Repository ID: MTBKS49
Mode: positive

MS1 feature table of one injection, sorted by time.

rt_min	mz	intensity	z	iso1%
3.95	186.959	7.7e1	-	-
3.95	489.127	7.4e1	-	-
3.95	482.115	4.4e1	-	-
3.95	225.146	4.3e1	-	-
3.95	163.111	3.7e1	-	-
3.96	140.952	6.8e1	-	-
3.97	145.956	6.7e1	-	-
3.97	843.336	5.2e1	-	-
3.98	186.967	8.6e1	-	-
3.99	125.968	4.2e1	-	-
4.02	114.962	3.6e1	-	-
4.02	186.984	3.6e1	-	-
4.05	147.934	5.7e1	-	-
4.07	113.965	1.0e2	-	-
4.09	169.040	7.4e1	-	-
4.09	335.073	5.1e1	-	-
4.09	391.027	4.2e1	-	-
4.10	337.078	1.2e2	-	-
4.10	200.091	4.9e1	-	-
4.10	279.018	3.6e1	-	-
4.11	354.115	9.7e1	1	22
4.11	173.102	4.1e1	-	-
4.11	207.064	3.7e1	-	-
4.12	663.145	1.2e2	1	23
4.13	422.013	5.7e1	-	-
4.13	661.134	3.9e1	-	-
4.13	349.053	3.4e1	-	-
4.13	178.992	3.3e1	-	-
4.14	211.060	1.3e2	-	-
4.14	339.002	9.8e1	-	-
4.14	421.009	6.4e1	-	-
4.14	161.023	6.3e1	-	-
4.14	708.050	4.3e1	-	-
4.14	325.054	1.1e2	-	-
4.14	105.038	4.9e1	-	-
4.17	140.953	4.8e1	-	-
4.19	160.075	4.6e1	-	-
4.20	648.079	1.2e2	-	-
4.20	697.092	1.1e2	-	-
4.20	977.167	1.1e2	-	-
4.20	489.035	8.8e1	-	-
4.20	625.117	6.0e1	-	-
4.20	1248.239	5.3e1	-	-
4.20	297.081	4.2e1	-	-
4.20	919.136	4.1e1	-	-
4.20	694.176	3.5e1	-	-
4.21	617.153	1.4e2	-	-
4.21	381.050	1.3e2	-	-
4.21	127.039	1.1e2	-	-
4.21	418.060	8.5e1	-	-
4.21	971.214	8.3e1	1	45
4.21	287.052	5.4e1	-	-
4.21	304.986	4.5e1	-	-
4.21	190.026	4.5e1	-	-
4.21	633.128	4.3e1	-	-
4.21	322.992	4.3e1	-	-
4.21	627.105	4.0e1	-	-
4.22	377.052	1.0e2	-	-
4.22	376.044	7.0e1	-	-
4.22	413.076	7.0e1	-	-
4.22	417.074	6.6e1	-	-
4.22	109.028	4.3e1	-	-
4.22	460.024	3.9e1	-	-
4.24	565.155	3.5e1	-	-
4.25	125.965	4.0e1	-	-
4.26	141.962	8.7e1	-	-
4.28	177.054	5.9e1	1	21
4.28	344.151	4.6e1	-	-
4.30	184.986	1.1e2	-	-
4.30	149.025	4.3e1	-	-
4.30	101.967	4.6e1	-	-
4.31	741.222	1.3e2	1	40
4.31	145.956	6.9e1	-	-
4.31	489.129	6.6e1	-	-
4.32	409.181	6.2e1	1	20
4.33	186.966	8.0e1	-	-
4.33	207.141	7.1e1	-	-
4.33	178.990	4.1e1	-	-
4.33	481.127	3.4e1	-	-
4.35	128.953	4.9e1	-	-
4.37	219.103	4.0e1	-	-
4.38	182.963	4.8e1	-	-
4.39	514.219	5.5e1	-	-
4.39	137.965	4.5e1	-	-
4.39	433.112	3.4e1	-	-
4.41	223.107	1.2e2	-	-
4.41	333.091	7.3e1	-	-
4.41	547.147	5.1e1	-	-
4.41	140.997	4.1e1	-	-
4.44	154.968	6.3e1	-	-
4.47	411.143	7.4e1	-	-
4.48	440.113	1.0e2	-	-
4.48	741.227	1.0e2	-	-
4.48	489.129	7.3e1	-	-
4.48	145.956	6.0e1	-	-
4.49	189.127	9.8e1	-	-
4.49	165.128	7.9e1	-	-
4.49	491.113	4.5e1	-	-
4.49	147.117	3.9e1	-	-
4.49	183.137	3.7e1	-	-
